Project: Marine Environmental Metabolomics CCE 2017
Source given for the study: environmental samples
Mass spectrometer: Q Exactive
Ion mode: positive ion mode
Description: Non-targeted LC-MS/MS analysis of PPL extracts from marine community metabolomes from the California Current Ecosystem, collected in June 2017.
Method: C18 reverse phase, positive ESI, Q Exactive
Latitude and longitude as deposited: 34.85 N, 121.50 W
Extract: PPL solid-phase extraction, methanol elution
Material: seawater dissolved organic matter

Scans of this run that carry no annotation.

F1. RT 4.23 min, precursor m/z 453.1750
msms = [(109.0649,53),(241.1232,49),(253.1228,50),(255.1027,52),(283.1319,49),(297.1484,55),(299.1271,57),(311.1284,49),(315.1221,49),(325.1434,56),(343.1204,68),(343.1487,58),(353.1390,71),(371.1136,62),(371.1519,100),(389.1158,79),(389.1661,90),(399.1475,71),(417.1159,54),(417.1637,80),(435.1761,98),(447.3459,77)]

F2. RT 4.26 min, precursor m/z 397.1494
msms = [(173.0961,38),(199.1119,41),(215.1072,35),(227.1068,50),(231.1021,36),(241.1227,48),(245.1169,48),(259.1330,40),(269.1173,52),(271.1326,39),(273.1123,58),(287.1277,79),(297.1118,43),(305.1381,49),(315.1225,95),(319.1181,41),(333.1331,100),(343.1180,50),(351.1461,49),(361.1290,90),(379.1384,94),(397.1470,75)]

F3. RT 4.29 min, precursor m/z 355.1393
msms = [(157.1013,28),(159.1169,29),(161.0964,31),(173.0967,29),(187.1121,34),(189.0913,29),(199.1121,31),(203.1066,49),(217.1221,49),(227.1072,37),(229.1221,30),(231.1016,44),(245.1170,64),(263.1273,37),(273.1123,70),(273.1483,29),(291.1227,100),(301.1066,32),(309.1339,43),(319.1180,76),(319.1547,30),(337.1292,85)]

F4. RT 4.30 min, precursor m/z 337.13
msms = [(150.0778,57),(157.1014,21),(185.0966,21),(199.1119,25),(201.1276,23),(203.1063,26),(213.0922,23),(227.1069,38),(229.1217,23),(231.1015,28),(231.1369,24),(245.1190,32),(255.1018,26),(255.1381,27),(273.1126,54),(273.1486,34),(291.1248,51),(301.1077,31),(301.1439,38),(319.1200,57),(319.1571,54),(337.1329,100)]

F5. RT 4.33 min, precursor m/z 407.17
msms = [(157.1014,34),(173.0960,33),(185.0961,36),(211.1122,34),(215.1073,34),(227.1068,35),(241.1228,50),(255.1380,44),(269.1176,59),(297.1119,58),(297.1483,51),(315.1233,58),(325.1071,33),(325.1437,68),(343.1182,68),(343.1561,69),(361.1294,58),(361.1680,32),(371.1138,46),(371.1537,66),(389.1236,97),(389.1640,100)]

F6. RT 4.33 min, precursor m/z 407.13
msms = [(211.1122,14),(237.1278,15),(241.1224,18),(253.1228,15),(269.1176,17),(279.1379,14),(283.1333,16),(297.1122,19),(297.1482,19),(299.1281,16),(315.1229,16),(325.1065,16),(325.1436,27),(343.1187,25),(343.1554,29),(361.1294,25),(361.1685,14),(371.1088,17),(371.1530,24),(389.1173,25),(389.1678,29),(407.1327,100)]

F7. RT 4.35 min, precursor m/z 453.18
msms = [(95.0492,45),(109.0650,46),(241.1234,45),(283.1328,52),(297.1480,46),(315.1228,40),(325.1440,64),(329.1396,42),(343.1184,39),(343.1552,67),(353.1390,48),(361.1285,40),(371.1118,46),(371.1506,100),(389.1157,63),(389.1669,57),(399.1452,57),(417.1569,97),(435.1262,46),(435.1758,75),(447.3455,71),(453.1841,77)]

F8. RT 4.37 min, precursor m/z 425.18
msms = [(227.1073,46),(229.1225,47),(231.1023,42),(269.1172,55),(273.1124,46),(283.1328,40),(287.1278,45),(297.1117,51),(297.1483,56),(301.1429,42),(315.1223,67),(333.1341,48),(343.1185,90),(343.1552,67),(361.1269,100),(361.1682,47),(371.1537,44),(379.1377,57),(389.1171,81),(389.1699,54),(407.1262,99),(407.1761,54)]

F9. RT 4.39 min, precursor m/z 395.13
msms = [(173.0962,29),(215.1072,28),(229.1228,28),(241.1226,31),(257.1170,36),(267.1378,28),(271.0965,31),(271.1329,35),(285.1121,46),(285.1482,39),(303.1229,36),(313.1064,36),(313.1429,58),(331.1179,55),(331.1546,54),(341.1394,29),(349.1288,47),(359.1127,33),(359.1498,58),(377.1238,50),(377.1630,60),(395.1331,100)]

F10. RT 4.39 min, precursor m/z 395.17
msms = [(157.1017,40),(171.1166,42),(229.1222,48),(241.1223,45),(243.1015,43),(257.1174,51),(271.1316,52),(285.1122,62),(285.1485,54),(295.1323,40),(303.1224,45),(313.1071,54),(313.1430,80),(331.1178,100),(331.1548,81),(341.1393,49),(349.1295,71),(359.1132,54),(359.1500,90),(377.1238,86),(377.1631,84),(395.1736,91)]

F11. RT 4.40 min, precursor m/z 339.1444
msms = [(145.1015,34),(159.1171,38),(173.0963,44),(187.1119,51),(189.0911,36),(201.0916,39),(201.1275,42),(203.1065,34),(215.1071,52),(229.1226,69),(233.1170,44),(247.1326,46),(257.1168,53),(275.0925,38),(275.1283,100),(285.1124,32),(293.1388,55),(303.1230,71),(303.1593,48),(321.0976,32),(321.1347,95),(339.1463,80)]

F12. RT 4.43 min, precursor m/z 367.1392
msms = [(157.1013,33),(187.1121,32),(201.0916,29),(213.1273,36),(215.1068,45),(217.1228,28),(229.1221,45),(243.1014,35),(257.1177,62),(259.1331,30),(261.1124,31),(275.1282,51),(285.1122,59),(285.1483,43),(303.1228,100),(303.1590,35),(321.1343,55),(331.1178,62),(331.1545,42),(349.1298,84),(349.1687,31),(367.1398,93)]

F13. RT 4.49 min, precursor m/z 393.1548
msms = [(157.1014,18),(173.0961,18),(197.1330,16),(199.1124,16),(211.1119,17),(229.1223,18),(241.1225,23),(255.1379,16),(269.1171,22),(283.1328,33),(287.1279,24),(301.1073,17),(301.1433,22),(311.1275,37),(315.1224,19),(329.1389,56),(339.1231,17),(347.1505,37),(357.1349,44),(375.0994,19),(375.1442,65),(393.1559,100)]

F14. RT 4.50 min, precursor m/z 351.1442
msms = [(145.1012,19),(157.1015,23),(159.1174,21),(171.1170,22),(173.0960,21),(199.1122,31),(213.1276,23),(215.1069,19),(217.1227,24),(227.1071,23),(241.1224,41),(243.1382,27),(245.1170,28),(259.1331,41),(269.1175,36),(273.1126,25),(287.1278,73),(291.1239,23),(305.1389,58),(315.1228,47),(333.1349,87),(351.1457,100)]

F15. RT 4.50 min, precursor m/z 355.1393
msms = [(161.0961,33),(187.1118,32),(199.1120,35),(201.1272,34),(203.1069,50),(217.1225,44),(227.1075,41),(229.1227,33),(231.1024,51),(245.1173,89),(247.1326,34),(249.1110,32),(263.1277,33),(273.1121,77),(273.1479,41),(291.1226,100),(301.1067,34),(309.1322,55),(319.1174,73),(319.1543,40),(337.0173,35),(337.1287,86)]

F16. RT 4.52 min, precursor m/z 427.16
msms = [(157.1020,33),(201.0920,32),(203.1068,30),(215.1075,41),(231.1012,32),(255.1396,29),(257.1178,44),(271.1332,40),(275.1285,32),(285.1118,37),(299.1275,53),(301.1427,38),(303.1225,34),(317.1369,63),(327.1229,50),(327.1587,29),(345.1341,100),(363.1451,80),(373.1254,48),(373.1707,34),(391.1397,68),(409.1509,71)]

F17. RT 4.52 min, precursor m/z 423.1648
msms = [(157.1016,24),(173.0965,30),(199.1115,24),(211.1121,27),(225.1278,23),(253.1216,24),(267.1382,27),(269.1168,24),(285.1124,27),(285.1485,23),(299.1273,28),(313.1429,44),(323.1278,24),(341.1389,58),(345.1349,25),(359.1124,30),(359.1499,60),(377.1635,36),(387.1457,52),(405.1168,28),(405.1583,61),(423.1695,100)]

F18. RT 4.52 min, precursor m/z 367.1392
msms = [(171.1173,29),(173.0962,29),(187.1120,33),(213.1274,29),(215.1069,43),(217.1223,32),(229.1227,46),(239.1073,30),(243.1016,37),(257.1174,59),(261.1125,35),(275.1281,53),(285.1120,56),(285.1483,42),(303.1227,84),(303.1588,38),(321.1344,53),(331.1178,53),(331.1546,42),(349.1292,73),(349.1676,39),(367.1389,100)]

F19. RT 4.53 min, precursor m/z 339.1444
msms = [(157.1014,35),(159.1171,34),(161.0962,38),(173.0964,43),(175.1120,34),(187.1119,51),(201.0910,38),(203.1071,34),(205.1220,33),(215.1071,51),(229.1225,65),(231.1380,34),(233.1172,41),(247.1323,40),(257.1174,66),(261.1127,35),(275.1281,100),(293.1390,65),(303.1229,74),(321.0959,33),(321.1346,97),(339.1461,64)]

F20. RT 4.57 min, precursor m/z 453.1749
msms = [(100.1120,45),(109.0652,42),(185.0968,43),(209.1651,46),(210.1492,41),(269.1171,40),(283.1331,43),(297.1118,40),(299.1275,44),(325.1435,71),(329.1390,41),(343.1557,63),(353.1390,66),(371.1505,100),(375.1454,45),(389.1144,49),(389.1635,79),(399.1422,42),(417.1572,57),(435.1724,66),(435.3326,50),(447.3484,53)]

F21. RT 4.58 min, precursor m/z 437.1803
msms = [(109.0649,42),(185.0963,41),(267.1377,53),(281.1168,43),(281.1538,45),(299.1276,46),(309.1483,54),(313.1069,41),(313.1434,45),(327.1283,56),(327.1533,55),(345.1334,50),(355.1171,60),(355.1548,100),(373.1225,80),(373.1691,67),(383.1509,48),(391.1351,63),(401.1230,62),(401.1673,80),(419.1326,76),(419.1818,93)]

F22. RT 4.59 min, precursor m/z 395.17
msms = [(187.1116,40),(199.1119,42),(215.1068,46),(239.1072,43),(241.1229,47),(243.1017,40),(257.1174,54),(271.1329,51),(285.1119,55),(285.1482,57),(303.1226,47),(313.1064,57),(313.1430,91),(331.1173,80),(331.1543,100),(341.1390,41),(349.1288,60),(359.1124,43),(359.1496,79),(377.1236,67),(377.1621,89),(395.1736,79)]

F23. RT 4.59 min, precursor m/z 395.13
msms = [(173.0965,38),(211.1119,36),(215.1067,36),(229.1226,37),(243.1381,38),(257.1168,42),(271.1317,46),(285.1122,53),(285.1482,45),(303.1229,48),(313.1066,44),(313.1431,78),(331.1172,74),(331.1545,80),(341.1392,44),(349.1270,48),(349.1663,36),(359.1124,40),(359.1499,83),(377.1236,67),(377.1618,79),(395.1322,100)]

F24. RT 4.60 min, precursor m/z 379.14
msms = [(199.1120,21),(227.1066,22),(229.1225,21),(241.1224,28),(243.1378,21),(255.1023,20),(255.1384,23),(269.1174,33),(269.1534,26),(271.1328,21),(273.1130,21),(287.1278,32),(297.1121,30),(297.1483,32),(315.1228,55),(315.1595,38),(333.1333,44),(343.1181,30),(343.1555,39),(361.1298,49),(361.1672,39),(379.1385,100)]

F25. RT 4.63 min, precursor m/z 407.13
msms = [(225.1270,16),(241.1227,17),(253.1230,16),(255.1379,18),(269.1174,20),(287.1279,17),(297.1119,24),(297.1479,27),(301.1431,16),(315.1259,22),(315.1588,21),(325.1442,33),(343.1180,25),(343.1551,42),(353.1399,17),(361.1263,26),(361.1699,22),(371.1508,37),(375.0610,17),(389.1234,29),(389.1657,42),(407.1323,100)]

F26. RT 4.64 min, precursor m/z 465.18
msms = [(107.0856,25),(119.0859,25),(123.0807,25),(159.0809,26),(171.1173,24),(225.1268,24),(251.1429,23),(295.1321,31),(309.1479,26),(313.1433,24),(337.1429,28),(341.1396,25),(355.1548,38),(365.1393,29),(383.1494,32),(387.1481,24),(401.1606,49),(411.1463,24),(429.1547,38),(447.1686,57),(447.3476,25),(465.1823,100)]

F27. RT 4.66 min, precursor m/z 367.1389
msms = [(171.1170,34),(187.1120,36),(211.1124,36),(215.1074,48),(229.1223,56),(243.1013,35),(243.1382,33),(257.1174,62),(259.1333,37),(261.1123,36),(275.1279,62),(285.1123,55),(285.1485,49),(303.1228,100),(303.1584,48),(313.1430,37),(321.1339,70),(331.1177,60),(331.1545,49),(349.1290,100),(349.1668,54),(367.1386,95)]

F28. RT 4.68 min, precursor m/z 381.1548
msms = [(157.1016,39),(173.0961,32),(183.1171,34),(215.1075,38),(225.1280,34),(229.1223,48),(243.1383,40),(253.1224,36),(257.1174,53),(271.1329,72),(273.1485,32),(275.1281,36),(289.1436,51),(299.1276,83),(303.1223,32),(317.1388,100),(327.1228,38),(335.1502,50),(345.1342,87),(345.1715,37),(363.1447,98),(381.1556,94)]

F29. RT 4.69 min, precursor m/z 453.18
msms = [(107.0856,38),(109.0647,53),(159.0801,39),(161.0963,42),(163.0758,41),(177.0909,37),(185.0964,40),(227.1062,45),(279.1381,46),(283.1324,49),(297.1480,38),(315.1226,38),(325.1434,81),(327.1585,41),(343.1541,54),(353.1386,43),(371.1494,88),(389.1632,75),(417.1555,82),(435.1694,80),(447.3480,57),(453.1810,100)]

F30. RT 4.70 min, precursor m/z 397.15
msms = [(173.0961,37),(187.1117,36),(227.1078,41),(241.1220,40),(245.1171,35),(255.1021,32),(269.1173,47),(273.1122,48),(287.1276,74),(297.1115,38),(305.1381,41),(315.1222,88),(315.1585,42),(333.1333,100),(343.1177,37),(343.1548,44),(351.1440,56),(361.1290,71),(361.1657,47),(379.1393,81),(379.1777,33),(397.1451,89)]

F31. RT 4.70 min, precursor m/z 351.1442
msms = [(157.1014,32),(171.1170,36),(173.0964,24),(187.1120,25),(199.1120,37),(213.1277,32),(217.1225,30),(227.1068,41),(241.1217,42),(243.1376,29),(245.1171,39),(259.1322,58),(269.1170,46),(287.1279,80),(287.1641,25),(291.1239,25),(305.1390,62),(315.1224,44),(315.1589,33),(333.1340,97),(333.1722,31),(351.1449,100)]

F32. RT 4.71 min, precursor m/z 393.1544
msms = [(157.1013,17),(195.1174,15),(213.1275,17),(227.1067,18),(241.1226,22),(255.1379,24),(269.1175,25),(283.1329,30),(285.1480,20),(287.1280,21),(301.1434,31),(311.1278,40),(329.1387,53),(329.1757,16),(333.1324,17),(339.1232,17),(347.1494,39),(357.1340,40),(357.1718,17),(375.1455,55),(375.1840,16),(393.1549,100)]

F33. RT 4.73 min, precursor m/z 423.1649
msms = [(185.0964,23),(227.1067,26),(243.1001,23),(253.1236,23),(269.1180,23),(271.1332,30),(285.1486,27),(295.1323,31),(299.1274,31),(313.1433,50),(317.1390,25),(323.1279,23),(331.1542,25),(341.1390,62),(341.1760,24),(359.1119,24),(359.1498,63),(369.1334,27),(377.1643,33),(387.1422,56),(405.1572,68),(423.1692,100)]

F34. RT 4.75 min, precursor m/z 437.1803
msms = [(145.1020,44),(241.1228,43),(253.1230,48),(255.1375,51),(267.1386,44),(281.1170,58),(281.1533,45),(283.1327,48),(309.1115,42),(309.1481,63),(313.1429,61),(327.1256,71),(327.1546,70),(337.1429,45),(355.1176,55),(355.1547,98),(373.1219,79),(373.1694,100),(391.1342,63),(401.1631,87),(419.1315,65),(419.1808,95)]

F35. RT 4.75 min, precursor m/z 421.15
msms = [(119.0855,11),(211.1117,11),(215.1071,12),(227.1067,11),(241.1209,13),(265.1222,14),(267.1381,13),(269.1173,15),(283.1324,14),(311.1271,20),(329.1392,13),(339.1293,16),(339.1587,19),(357.1342,31),(357.1713,17),(375.1397,19),(375.1888,11),(385.1217,16),(385.1694,21),(403.1315,30),(403.1880,26),(421.1486,100)]

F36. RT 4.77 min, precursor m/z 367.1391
msms = [(171.1170,34),(173.0963,32),(187.1120,38),(213.1277,32),(215.1071,43),(229.1223,50),(243.1018,38),(243.1383,32),(257.1172,60),(259.1328,37),(261.1118,36),(275.1278,54),(285.1117,55),(285.1480,58),(303.1223,100),(303.1583,54),(321.1339,58),(331.1172,60),(331.1542,57),(349.1287,91),(349.1663,52),(367.1377,97)]

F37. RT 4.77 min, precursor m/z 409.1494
msms = [(225.1276,22),(229.1226,27),(253.1230,23),(257.1176,31),(271.1327,26),(281.1204,23),(283.1325,23),(285.1119,28),(299.1277,45),(303.1222,22),(317.1384,27),(327.1227,47),(327.1594,32),(345.1337,61),(345.1713,30),(355.1528,23),(363.1418,40),(373.1281,47),(373.1661,30),(391.1346,59),(391.1779,30),(409.1444,100)]

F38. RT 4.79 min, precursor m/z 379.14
msms = [(157.1015,22),(199.1122,21),(213.1271,22),(227.1075,28),(241.1224,33),(255.1380,25),(269.1173,33),(269.1534,24),(271.1329,21),(273.1123,23),(287.1277,39),(297.1119,32),(297.1482,33),(315.1223,53),(315.1590,43),(333.1339,40),(333.1715,21),(343.1180,28),(343.1552,36),(361.1290,49),(361.1671,47),(379.1381,100)]

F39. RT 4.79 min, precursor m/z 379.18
msms = [(157.1013,28),(173.0963,27),(199.1118,31),(227.1069,36),(241.1221,45),(255.1015,28),(255.1377,29),(269.1176,46),(269.1537,36),(271.1330,35),(273.1125,35),(287.1278,54),(297.1121,40),(297.1483,46),(315.1223,71),(315.1590,66),(333.1339,64),(343.1181,46),(343.1552,49),(361.1290,76),(361.1674,63),(379.1812,100)]

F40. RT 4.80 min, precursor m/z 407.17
msms = [(211.1119,24),(241.1216,24),(255.1379,30),(269.1172,33),(269.1491,25),(279.1381,24),(283.1331,30),(297.1119,23),(297.1482,35),(301.1437,24),(315.1272,25),(315.1571,25),(325.1434,51),(343.1173,32),(343.1550,67),(353.1383,25),(361.1258,28),(361.1667,35),(371.1503,46),(389.1219,36),(389.1623,69),(407.1722,100)]

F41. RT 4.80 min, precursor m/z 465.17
msms = [(95.0493,32),(107.0857,40),(121.1013,32),(135.0807,35),(163.0753,38),(173.0960,34),(183.1171,42),(225.1282,34),(227.1078,33),(267.1382,46),(295.1332,38),(309.1491,43),(337.1447,40),(341.1391,36),(355.1528,44),(373.1648,38),(383.1498,94),(401.1609,98),(419.1729,34),(429.1492,66),(447.1665,100),(447.3463,58)]

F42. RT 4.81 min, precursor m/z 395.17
msms = [(171.1171,34),(229.1225,36),(241.1225,34),(243.1384,38),(257.1175,41),(267.1376,43),(271.1328,53),(285.1123,52),(285.1484,62),(303.1226,43),(313.1063,34),(313.1430,84),(331.1174,64),(331.1542,77),(341.1389,42),(349.1288,45),(349.1660,43),(359.1117,37),(359.1501,82),(377.1222,60),(377.1610,100),(395.1723,87)]

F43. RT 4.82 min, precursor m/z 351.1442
msms = [(157.1013,32),(171.1171,30),(185.0965,25),(199.1119,33),(213.1275,29),(217.1222,31),(227.1070,32),(231.1020,27),(231.1375,24),(241.1226,46),(243.1379,25),(245.1171,38),(259.1328,45),(269.1172,46),(287.1278,78),(287.1638,30),(305.1390,56),(315.1225,51),(315.1588,32),(333.1344,83),(333.1714,30),(351.1447,100)]

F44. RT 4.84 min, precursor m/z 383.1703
msms = [(171.1171,45),(189.0912,46),(215.1074,44),(217.1228,44),(227.1073,52),(231.1019,47),(245.1174,45),(255.1382,51),(259.1330,59),(273.1123,63),(273.1484,66),(283.1327,53),(301.1070,59),(301.1429,94),(319.1177,99),(319.1545,100),(329.1378,63),(337.1288,55),(347.1128,60),(347.1505,99),(365.1228,74),(365.1614,83)]

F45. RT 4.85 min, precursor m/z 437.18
msms = [(227.1072,41),(241.1217,43),(267.1385,42),(281.1537,39),(285.1487,47),(299.1280,43),(309.1484,46),(313.1432,50),(327.1225,44),(327.1600,72),(337.1436,41),(345.1344,47),(355.1548,97),(373.1238,69),(373.1690,71),(383.1500,47),(391.1311,46),(391.1853,40),(401.1221,42),(401.1642,84),(419.1311,54),(419.1797,100)]

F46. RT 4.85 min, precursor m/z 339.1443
msms = [(111.0806,50),(119.0859,31),(145.1013,35),(157.1014,30),(159.1171,40),(171.1171,39),(173.0966,35),(187.1122,48),(201.1274,34),(205.1222,39),(215.1073,49),(229.1226,69),(231.1377,30),(233.1167,42),(247.1327,50),(257.1172,62),(275.1281,93),(293.1387,58),(303.1225,67),(303.1587,36),(321.1342,100),(339.1448,82)]

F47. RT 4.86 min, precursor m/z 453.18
msms = [(109.0651,31),(163.0757,29),(173.0968,35),(199.1116,29),(269.1173,32),(283.1323,35),(297.1109,28),(297.1491,34),(311.1270,38),(325.1434,45),(329.1393,31),(343.1550,40),(347.1488,31),(353.1390,38),(371.1495,70),(389.1632,60),(399.1414,41),(407.1755,32),(417.1531,50),(435.1686,69),(447.3474,50),(453.1789,100)]

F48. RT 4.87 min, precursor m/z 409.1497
msms = [(229.1219,21),(239.1078,21),(253.1229,28),(255.1384,23),(257.1176,22),(267.1395,21),(271.1329,28),(285.1125,26),(299.1276,44),(299.1638,26),(309.1482,23),(317.1381,32),(327.1227,39),(327.1601,32),(345.1342,57),(345.1713,32),(363.1444,42),(373.1281,39),(373.1664,31),(391.1356,60),(391.1789,30),(409.1488,100)]

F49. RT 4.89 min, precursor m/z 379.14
msms = [(157.1012,24),(173.0966,21),(183.1173,21),(199.1123,21),(213.1273,21),(227.1079,25),(227.1434,20),(241.1226,34),(255.1383,26),(269.1173,30),(269.1534,24),(287.1278,30),(297.1118,29),(297.1482,36),(315.1224,48),(315.1590,50),(333.1336,39),(343.1180,33),(343.1556,34),(361.1286,51),(361.1666,50),(379.1378,100)]

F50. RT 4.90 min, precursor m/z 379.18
msms = [(157.1012,37),(199.1120,36),(213.1274,37),(227.1079,38),(241.1226,49),(255.1388,37),(269.1173,49),(269.1534,45),(271.1328,36),(287.1281,66),(297.1120,46),(297.1485,63),(301.1435,40),(315.1226,96),(315.1591,88),(333.1340,69),(333.1719,42),(343.1182,53),(343.1555,66),(361.1286,93),(361.1667,84),(379.1777,100)]

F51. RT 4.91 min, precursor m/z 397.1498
msms = [(109.0650,37),(173.0963,44),(229.1224,38),(241.1223,46),(245.1181,37),(259.1322,47),(269.1189,44),(271.1327,40),(273.1123,44),(287.1279,76),(305.1383,47),(315.1225,99),(315.1586,60),(333.1332,100),(333.1706,48),(343.1208,38),(343.1531,44),(351.1449,57),(361.1290,82),(361.1666,64),(379.1349,71),(379.1835,46)]

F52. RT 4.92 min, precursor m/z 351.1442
msms = [(157.1017,23),(171.1171,28),(199.1122,28),(213.1277,25),(217.1228,26),(227.1073,24),(231.1378,22),(241.1226,41),(243.1384,22),(245.1172,30),(259.1334,34),(269.1177,35),(269.1536,22),(287.1279,68),(287.1641,28),(291.1233,21),(305.1385,56),(315.1224,42),(315.1592,33),(333.1339,71),(333.1711,33),(351.1446,100)]

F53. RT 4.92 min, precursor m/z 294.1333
msms = [(83.0495,2),(111.0442,4),(122.0964,2),(138.0915,14),(139.0392,9),(150.0916,54),(188.1068,3),(190.0865,10),(202.1225,10),(204.1020,6),(220.0968,2),(230.1176,13),(248.1276,11),(258.1125,60),(276.1229,94),(294.1337,100)]

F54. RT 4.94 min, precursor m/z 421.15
msms = [(109.0649,13),(211.1113,12),(237.1282,13),(241.1225,12),(267.1383,14),(283.1326,12),(297.1481,12),(311.1275,16),(311.1638,16),(329.1388,18),(339.1220,16),(339.1595,20),(343.1559,12),(357.1331,23),(357.1706,24),(367.1550,13),(375.1417,17),(385.1212,15),(385.1690,22),(403.1312,29),(403.1863,26),(421.1482,100)]

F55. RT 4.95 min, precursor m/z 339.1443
msms = [(145.1012,31),(159.1171,33),(173.0961,31),(175.1119,26),(187.1119,36),(201.1276,28),(205.1224,28),(215.1076,36),(229.1225,50),(231.1382,29),(233.1174,34),(247.1328,43),(257.1173,48),(257.1537,26),(261.1125,29),(275.1278,81),(293.1383,55),(303.1224,56),(303.1587,37),(321.1334,89),(321.1704,28),(339.1434,100)]

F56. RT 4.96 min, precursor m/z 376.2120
msms = [(85.0650,1),(93.0700,1),(97.1013,1),(107.0856,3),(109.0648,1),(111.0805,1),(125.0962,2),(127.0754,1),(135.0803,1),(153.0912,3),(188.1077,1),(206.1179,17),(280.1695,1),(298.1798,2),(313.1290,1),(314.2111,1),(316.1913,2),(332.2221,5),(340.1921,2),(358.1370,1),(358.2024,11),(376.2122,100)]

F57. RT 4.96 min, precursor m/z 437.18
msms = [(109.0648,38),(161.0962,36),(173.0962,35),(239.1075,35),(255.1384,38),(267.1379,36),(299.1276,35),(309.1485,40),(313.1426,49),(327.1224,42),(327.1591,56),(331.1549,36),(337.1436,47),(355.1173,39),(355.1546,100),(373.1205,48),(373.1694,79),(383.1490,48),(391.1825,38),(401.1609,87),(419.1302,46),(419.1765,88)]

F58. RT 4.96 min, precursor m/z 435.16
msms = [(109.0649,37),(161.0963,33),(173.0961,34),(211.1123,34),(227.1082,36),(265.1227,42),(267.1378,33),(281.1539,33),(283.1331,38),(293.1169,37),(297.1486,39),(311.1274,49),(325.1436,70),(343.1551,40),(353.1394,72),(371.1494,84),(371.1879,34),(389.1584,60),(399.1375,65),(399.1834,39),(417.1516,100),(417.1992,34)]

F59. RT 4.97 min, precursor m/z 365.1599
msms = [(145.1011,24),(157.1013,26),(173.0966,29),(199.1118,26),(203.1072,24),(213.1278,33),(227.1068,26),(241.1220,35),(255.1382,44),(259.1328,33),(273.1124,26),(273.1486,35),(283.1325,47),(301.1073,27),(301.1429,85),(311.1273,24),(319.1172,32),(319.1549,52),(329.1385,60),(347.1125,34),(347.1504,78),(365.1609,100)]

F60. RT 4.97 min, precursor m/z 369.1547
msms = [(161.0962,31),(171.1168,29),(173.0961,30),(177.0912,30),(187.1118,30),(199.1120,35),(217.1230,42),(231.1020,28),(231.1377,35),(241.1227,43),(243.1386,29),(245.1171,50),(259.1325,68),(263.1272,30),(277.1435,36),(287.1275,96),(291.1227,34),(305.1379,100),(315.1221,46),(323.1492,38),(333.1333,75),(351.1446,81)]
